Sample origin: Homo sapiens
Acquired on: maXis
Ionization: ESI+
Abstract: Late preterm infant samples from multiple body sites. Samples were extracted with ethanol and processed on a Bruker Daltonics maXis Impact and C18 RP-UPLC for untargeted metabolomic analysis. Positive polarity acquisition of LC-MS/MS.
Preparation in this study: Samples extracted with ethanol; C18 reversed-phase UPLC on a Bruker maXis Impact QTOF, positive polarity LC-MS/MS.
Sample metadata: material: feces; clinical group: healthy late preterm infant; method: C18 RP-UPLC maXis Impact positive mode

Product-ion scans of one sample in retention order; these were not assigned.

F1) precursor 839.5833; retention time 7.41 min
89.063	1
133.087	1
134.091	1
177.114	1
184.075	1
501.271	2
835.628	1
836.645	1
839.585	100

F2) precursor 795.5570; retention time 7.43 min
89.063	1
133.089	2
501.268	1
792.609	1
795.557	100

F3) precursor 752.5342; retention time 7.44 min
751.530	100
752.534	37

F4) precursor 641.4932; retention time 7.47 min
89.063	7
133.088	10
177.115	5
325.204	100
326.208	17
337.110	81
338.114	15

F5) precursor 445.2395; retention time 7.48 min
179.071	13
259.038	12
287.105	4
315.101	15
333.113	9
389.176	21
443.341	100
445.239	49

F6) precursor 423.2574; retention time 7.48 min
134.986	10
152.997	42
162.982	33
180.993	100
181.996	4
199.003	18
237.055	4

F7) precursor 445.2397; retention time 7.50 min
179.071	12
259.039	8
315.102	11
333.112	7
389.176	15
443.342	100
445.240	34

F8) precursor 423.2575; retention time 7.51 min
134.987	10
152.997	46
162.982	35
180.993	100
181.996	4
199.004	17
237.056	5

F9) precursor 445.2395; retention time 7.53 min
179.070	4
315.102	4
389.176	5
443.341	100
445.240	11

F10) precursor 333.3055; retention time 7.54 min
89.062	4
91.057	10
105.036	30
149.062	100
150.065	13
215.029	5
240.275	8

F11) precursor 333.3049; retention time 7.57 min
91.055	5
105.037	27
149.063	100
150.065	15
197.010	5
215.022	5

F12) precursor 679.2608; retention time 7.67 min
337.110	47
338.110	10
365.142	100
366.144	20
677.486	17

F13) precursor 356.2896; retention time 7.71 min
105.036	45
163.077	31
285.178	20
303.188	73
317.181	47
335.195	55
356.290	100

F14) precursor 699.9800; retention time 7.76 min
89.062	72
133.088	100
144.075	73
184.076	99
337.109	47
407.064	92
409.069	47

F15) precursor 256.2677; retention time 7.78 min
88.076	5
102.093	11
116.110	5
256.268	100

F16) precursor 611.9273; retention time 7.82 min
85.103	7
89.063	6
133.088	14
177.111	9
270.319	16
337.111	11
609.348	100
610.351	44

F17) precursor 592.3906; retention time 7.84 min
337.109	4
409.351	5
589.436	100
590.440	35
592.388	72

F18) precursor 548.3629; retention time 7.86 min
89.060	8
133.089	7
333.198	4
337.107	27
377.213	4
545.352	8
545.410	92
545.861	5
546.412	31
548.359	100

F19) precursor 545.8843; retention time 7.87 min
133.085	21
177.113	36
337.108	100
338.112	19

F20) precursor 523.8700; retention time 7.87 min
89.060	36
133.088	100
333.191	32
341.310	62
342.317	37

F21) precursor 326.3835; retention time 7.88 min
105.035	2
184.211	3
186.224	22
187.227	2
326.382	100

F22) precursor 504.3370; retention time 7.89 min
144.078	5
333.196	6
501.384	100
501.825	7
502.385	44
504.335	74

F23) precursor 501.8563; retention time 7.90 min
154.087	43
377.219	23
499.381	100

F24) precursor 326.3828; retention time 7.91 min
184.212	2
186.225	22
187.230	2
326.382	100

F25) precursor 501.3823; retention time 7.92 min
154.088	5
337.115	5
499.383	20
501.383	100

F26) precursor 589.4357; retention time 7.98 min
411.367	100
412.371	25
429.378	5
589.436	55

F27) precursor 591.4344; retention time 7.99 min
411.368	100
412.372	30
413.375	4
589.436	20

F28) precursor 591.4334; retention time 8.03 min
411.367	100
412.371	35
413.374	6
429.379	4
589.436	16

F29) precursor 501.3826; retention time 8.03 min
361.211	3
499.383	13
501.383	100

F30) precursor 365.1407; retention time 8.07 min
105.037	5
215.026	4
243.100	6
319.203	4
337.210	21
338.213	3
355.217	5
365.141	100

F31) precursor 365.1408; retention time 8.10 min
105.035	4
163.078	3
243.103	5
319.197	7
320.204	3
337.210	46
338.212	8
339.214	3
355.223	3
365.140	100

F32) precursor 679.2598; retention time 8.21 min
337.109	52
338.114	9
365.141	100
366.144	19

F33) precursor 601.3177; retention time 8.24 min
177.031	7
179.071	15
197.081	2
215.047	2
241.026	2
259.037	17
260.040	2
315.101	43
316.105	5
371.126	2
443.185	4
445.204	2
471.182	12
472.183	2
499.251	12
500.251	2
501.264	5
527.243	12
528.250	4
545.253	17
546.260	4
601.318	100

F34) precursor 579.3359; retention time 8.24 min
152.997	7
162.981	9
180.992	37
199.003	7
216.991	7
219.009	9
235.004	26
236.004	4
237.055	8
244.988	18
262.998	100
264.000	5
319.060	11
375.127	5
393.135	8
449.201	5

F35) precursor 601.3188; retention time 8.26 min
177.031	3
179.071	16
197.079	2
213.032	1
215.047	2
241.027	2
259.038	18
315.100	34
316.104	7
415.117	2
427.189	2
443.182	3
445.201	3
471.181	10
472.180	2
489.194	2
499.250	11
500.255	3
501.262	4
502.266	1
527.244	18
528.248	4
545.253	16
546.260	5
601.318	100

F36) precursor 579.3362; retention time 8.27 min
152.998	8
162.981	12
180.992	42
199.004	10
216.993	6
219.008	9
235.005	29
237.054	10
244.987	22
262.998	100
264.000	6
291.062	4
319.059	15
393.135	6
449.192	6

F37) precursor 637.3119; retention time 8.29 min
147.118	8
295.115	6
337.030	22
337.112	4
338.030	4
393.092	34
394.094	9
469.126	6
525.186	25
526.196	10
581.251	100
582.253	33
583.261	7
637.315	31

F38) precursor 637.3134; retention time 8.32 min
147.118	11
239.049	5
337.027	32
393.092	36
394.098	5
469.121	4
525.186	33
526.190	12
581.250	100
582.252	31
583.259	6
637.311	42

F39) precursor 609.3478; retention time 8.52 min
309.283	19
310.284	4
327.231	5
607.329	5
609.347	100

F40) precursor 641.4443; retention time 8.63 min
157.106	4
337.111	3
638.397	3
641.443	100

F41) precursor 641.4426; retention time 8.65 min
117.093	7
337.108	13
638.445	7
641.439	100

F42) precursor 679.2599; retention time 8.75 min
337.108	50
338.111	8
365.139	100
366.142	19
367.144	4

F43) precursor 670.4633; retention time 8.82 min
117.092	4
175.136	5
184.072	3
264.271	5
337.110	3
389.254	2
447.294	4
634.623	2
670.461	100

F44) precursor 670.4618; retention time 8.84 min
117.093	7
175.134	3
264.271	4
337.109	4
365.141	4
389.256	5
505.341	4
563.366	3
668.528	5
670.464	100

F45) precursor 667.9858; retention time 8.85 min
138.054	30
175.137	45
264.269	39
280.270	29
311.300	40
337.108	30
389.264	34
447.292	30
505.337	26
524.508	100
525.515	39
665.455	51

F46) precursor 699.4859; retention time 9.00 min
175.134	5
184.075	74
313.200	3
389.252	6
699.485	100

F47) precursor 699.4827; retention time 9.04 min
117.093	7
175.134	5
184.075	40
186.128	4
233.177	4
331.204	3
337.109	3
389.247	3
505.344	4
621.425	3
697.487	4
699.485	100

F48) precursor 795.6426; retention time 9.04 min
184.076	23
185.076	4
195.004	7
265.269	4
793.517	6
793.620	37
795.639	100

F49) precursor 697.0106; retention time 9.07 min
117.091	50
157.104	43
291.220	28
337.110	34
389.248	45
447.291	37
563.380	32
693.459	100
693.557	36
694.463	50
694.573	30

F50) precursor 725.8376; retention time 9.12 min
117.091	10
184.076	8
215.144	5
233.175	5
273.194	4
337.104	4
380.251	9
389.255	8
409.272	9
438.292	6
438.795	5
447.297	12
467.318	7
467.819	4
496.334	9
496.842	4
497.345	5
505.346	6
554.378	7
563.379	8
583.399	4
621.343	5
621.424	7
622.329	6
679.467	10
723.594	5
723.812	4
725.841	100

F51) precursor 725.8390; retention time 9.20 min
99.082	4
117.092	14
157.106	6
157.124	5
175.136	12
184.077	3
186.126	4
233.177	6
253.195	3
313.197	5
380.246	5
389.249	8
390.260	4
409.269	9
438.290	6
447.297	16
467.313	7
467.820	5
496.333	6
505.338	7
525.360	6
554.379	4
563.378	8
621.426	8
622.424	6
679.468	7
723.522	4
725.839	100
